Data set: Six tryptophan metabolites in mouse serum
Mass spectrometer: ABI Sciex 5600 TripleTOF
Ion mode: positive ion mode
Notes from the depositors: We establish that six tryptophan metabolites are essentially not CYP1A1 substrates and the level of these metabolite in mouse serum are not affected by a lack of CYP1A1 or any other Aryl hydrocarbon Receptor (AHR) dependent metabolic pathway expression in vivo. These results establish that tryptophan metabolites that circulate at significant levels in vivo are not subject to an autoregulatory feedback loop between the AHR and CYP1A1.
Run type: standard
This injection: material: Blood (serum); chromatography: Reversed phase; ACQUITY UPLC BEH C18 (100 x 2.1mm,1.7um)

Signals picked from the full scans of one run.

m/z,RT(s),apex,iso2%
437.236,473,7.2e1,-
295.852,473,5.9e1,-
191.105,473,5.8e1,-
204.098,473,4.4e1,-
358.198,475,2.7e2,-
343.173,475,2.6e2,-
181.082,475,2.6e2,-
77.998,475,2.0e2,-
144.079,475,1.6e2,-
271.116,475,1.5e2,-
214.114,475,1.5e2,-
425.313,475,1.5e2,-
139.962,475,1.2e2,-
279.120,475,1.1e2,-
181.122,475,1.0e2,-
117.959,475,9.9e1,-
183.063,475,7.9e1,-
360.208,475,7.4e1,-
309.202,475,6.9e1,-
193.083,475,6.3e1,-
136.075,478,5.8e2,-
337.220,478,7.4e1,-
191.935,478,6.6e1,-
216.130,478,4.4e1,-
247.892,480,7.8e1,-
187.924,480,7.7e1,-
186.979,480,5.4e1,-
267.113,482,1.1e3,-
351.098,482,1.1e2,-
327.178,482,9.4e1,-
329.156,485,3.5e2,-
249.184,485,1.4e2,-
467.319,485,1.1e2,-
426.307,485,1.0e2,-
293.197,485,9.1e1,-
123.964,485,8.7e1,-
445.119,485,8.0e1,-
123.099,485,7.2e1,-
484.351,485,7.1e1,-
54.496,485,4.9e1,-
